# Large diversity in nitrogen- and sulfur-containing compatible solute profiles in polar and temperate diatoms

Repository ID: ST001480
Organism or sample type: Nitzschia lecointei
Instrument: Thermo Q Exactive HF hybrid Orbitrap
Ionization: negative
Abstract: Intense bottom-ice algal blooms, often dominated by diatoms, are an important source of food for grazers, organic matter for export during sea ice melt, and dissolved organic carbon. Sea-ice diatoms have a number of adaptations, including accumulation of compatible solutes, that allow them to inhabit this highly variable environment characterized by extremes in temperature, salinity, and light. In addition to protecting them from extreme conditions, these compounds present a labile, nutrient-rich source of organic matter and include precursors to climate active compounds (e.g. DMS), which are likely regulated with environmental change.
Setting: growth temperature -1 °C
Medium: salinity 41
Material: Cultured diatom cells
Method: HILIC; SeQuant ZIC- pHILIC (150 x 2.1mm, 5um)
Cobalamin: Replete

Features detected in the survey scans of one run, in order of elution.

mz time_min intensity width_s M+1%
339.110 13.27 2.4e5 14 -
283.153 13.27 1.7e5 8 -
133.040 13.28 1.1e5 12 -
197.140 13.30 1.2e5 7 -
323.133 13.31 5.6e5 13 22
227.448 13.31 2.0e5 25 -
119.061 13.31 1.1e5 5 -
133.013 13.33 6.0e5 23 -
701.302 13.33 2.0e5 6 -
91.021 13.34 1.5e5 13 -
206.163 13.34 1.0e5 20 -
149.008 13.36 5.3e5 9 -
107.024 13.36 3.3e5 13 -
172.062 13.36 1.5e5 6 -
113.035 13.36 1.2e5 5 -
90.009 13.37 2.6e5 11 -
115.039 13.37 1.6e5 64 -
123.901 13.37 1.0e5 13 -
497.099 13.39 4.3e5 9 -
108.019 13.39 3.4e5 5 -
191.019 13.39 2.7e5 7 -
162.067 13.39 2.6e5 14 -
93.008 13.39 2.3e5 5 -
147.067 13.39 2.1e5 12 -
149.046 13.39 1.9e5 17 -
190.073 13.39 1.8e5 12 -
173.046 13.39 1.5e5 11 -
123.019 13.39 1.2e5 4 -
184.062 13.39 9.7e4 8 -
163.062 13.40 6.7e5 12 -
92.024 13.40 6.5e5 9 -
148.051 13.40 6.3e5 11 -
136.051 13.40 5.9e5 9 -
121.051 13.40 5.6e5 21 -
120.056 13.40 5.4e5 12 -
66.009 13.40 5.2e5 6 -
122.035 13.40 5.1e5 9 -
82.029 13.40 5.1e5 15 -
105.045 13.40 4.8e5 18 -
82.040 13.40 4.6e5 14 -
171.067 13.40 4.5e5 14 -
81.045 13.40 4.4e5 30 -
157.051 13.40 4.4e5 7 -
130.040 13.40 4.3e5 9 -
65.997 13.40 4.0e5 9 -
186.078 13.40 3.5e5 12 -
95.024 13.40 3.3e5 6 -
189.078 13.40 3.2e5 11 -
133.051 13.40 2.9e5 14 -
177.078 13.40 2.8e5 6 -
121.040 13.40 2.6e5 11 -
202.073 13.40 2.5e5 13 -
198.078 13.40 2.5e5 9 -
146.072 13.40 2.3e5 17 -
97.040 13.40 2.3e5 7 -
138.066 13.40 2.2e5 12 -
173.083 13.40 2.0e5 8 -
125.035 13.40 1.7e5 10 -
108.056 13.40 1.7e5 5 -
111.019 13.40 1.7e5 12 -
116.024 13.40 1.5e5 13 -
140.046 13.40 1.4e5 4 -
174.067 13.40 1.3e5 13 -
191.093 13.40 1.3e5 7 -
119.024 13.40 1.2e5 4 -
135.055 13.40 1.1e5 7 -
827.267 13.40 9.5e4 6 -
111.055 13.41 2.9e5 10 -
116.934 13.41 9.4e4 11 -
146.024 13.41 8.9e4 7 -
61.027 13.43 2.4e5 6 -
84.008 13.43 1.2e5 5 -
135.944 13.44 2.4e5 98 -
138.970 13.44 2.1e5 10 -
139.973 13.44 1.7e5 5 -
137.035 13.44 1.4e5 14 -
116.927 13.46 4.1e5 14 -
429.222 13.46 3.2e5 12 -
61.115 13.47 7.1e5 36 -
60.869 13.47 7.0e5 13 -
142.972 13.47 4.9e5 7 -
97.979 13.49 2.6e5 7 -
362.051 13.49 2.2e5 10 -
238.945 13.51 4.4e5 6 -
118.040 13.51 3.9e5 23 -
367.036 13.51 2.7e5 8 -
161.046 13.51 1.3e5 17 -
259.023 13.54 5.6e5 9 -
356.990 13.55 2.7e5 6 -
254.894 13.58 3.4e5 5 -
60.979 13.58 3.0e5 15 -
60.947 13.60 4.0e5 38 -
236.884 13.60 3.7e5 29 -
314.876 13.61 5.2e5 17 -
61.017 13.63 4.7e5 17 -
198.927 13.63 4.6e5 16 -
195.631 13.63 2.3e5 10 -
131.035 13.64 6.7e5 9 -
148.051 13.64 4.8e5 6 -
86.024 13.64 4.4e5 7 -
178.912 13.64 4.0e5 8 -
107.043 13.66 3.9e5 14 -
61.036 13.66 3.9e5 23 -
332.838 13.66 3.6e5 11 -
60.957 13.66 3.4e5 56 -
412.832 13.66 2.9e5 16 -
100.954 13.67 5.5e5 15 -
100.959 13.69 5.4e5 17 -
92.024 13.69 5.0e5 5 -
134.035 13.69 4.4e5 10 -
194.877 13.69 3.2e5 7 -
61.005 13.69 2.4e5 5 -
198.919 13.70 5.7e5 13 -
96.984 13.70 5.3e5 14 -
97.029 13.72 6.2e5 17 -
95.951 13.72 5.5e5 17 -
232.874 13.75 6.0e5 24 -
226.054 13.80 3.9e5 38 -
132.029 13.80 3.7e5 24 -
218.905 13.81 4.6e5 9 -
227.443 13.81 4.2e5 16 -
254.894 13.81 2.4e5 13 -
136.051 13.83 6.8e5 4 -
131.035 13.83 6.5e5 8 -
218.894 13.83 3.0e5 20 -
90.009 13.84 2.5e5 10 -
96.714 13.86 4.9e5 8 -
60.869 13.88 5.1e5 8 -
220.940 13.94 1.5e5 6 -
138.066 13.95 2.8e5 7 -
136.051 13.97 6.1e5 6 -
150.066 13.97 6.0e5 5 -
134.035 13.97 5.6e5 6 -
95.024 13.97 5.0e5 8 -
186.078 13.97 4.6e5 7 -
163.062 13.97 4.3e5 10 -
133.051 13.97 4.0e5 13 -
177.078 13.97 3.4e5 4 -
99.019 13.97 3.3e5 8 -
97.040 13.97 3.0e5 10 -
65.997 13.97 2.7e5 5 -
137.035 13.97 2.4e5 8 -
434.814 13.97 2.4e5 10 -
147.067 13.97 2.3e5 8 -
111.019 13.97 1.9e5 4 -
128.967 13.99 1.5e5 17 -
60.869 14.00 5.9e5 14 -
84.008 14.00 1.3e5 6 -
301.164 14.02 5.8e5 4 -
259.023 14.02 4.1e5 36 -
196.885 14.02 3.0e5 14 -
61.036 14.02 2.6e5 28 -
123.901 14.02 1.5e5 17 -
336.859 14.03 2.0e5 10 -
100.039 14.03 1.2e5 13 -
143.107 14.03 1.1e5 10 -
165.040 14.05 6.5e5 46 -
60.973 14.05 1.8e5 16 -
238.879 14.05 1.4e5 24 -
209.030 14.07 4.8e5 28 -
213.074 14.07 2.4e5 9 -
149.008 14.07 2.0e5 20 -
195.992 14.08 1.2e5 13 -
61.115 14.10 6.2e5 6 -
61.027 14.10 3.1e5 37 -
337.907 14.10 2.8e5 23 -
126.988 14.10 2.0e5 13 -
85.028 14.10 1.4e5 25 -
212.989 14.11 4.3e5 16 -
231.000 14.11 1.4e5 14 -
133.013 14.13 1.7e5 37 -
101.060 14.13 1.1e5 19 -
120.056 14.18 6.9e5 7 -
118.040 14.18 5.6e5 6 -
175.062 14.18 3.7e5 13 -
144.056 14.18 2.7e5 5 -
172.062 14.18 2.5e5 6 -
119.024 14.18 2.3e5 6 -
93.008 14.18 2.1e5 6 -
190.073 14.18 2.1e5 37 -
160.051 14.18 1.9e5 5 -
130.040 14.19 5.5e5 5 -
60.980 14.19 4.5e5 7 -
157.051 14.19 4.3e5 6 -
305.069 14.19 1.9e5 11 -
173.009 14.21 1.8e5 17 -
115.075 14.21 1.4e5 17 -
611.145 14.22 4.9e5 10 30
189.040 14.22 1.8e5 9 -
114.935 14.22 9.5e4 10 -
61.009 14.24 1.5e5 8 -
60.967 14.25 6.0e5 13 -
148.961 14.25 8.8e4 7 -
60.957 14.27 2.9e5 27 -
554.124 14.27 1.0e5 7 -
216.089 14.30 1.2e5 12 -
131.035 14.32 6.1e5 7 -
122.035 14.32 5.9e5 8 -
121.051 14.32 5.2e5 35 -
159.067 14.32 4.4e5 7 -
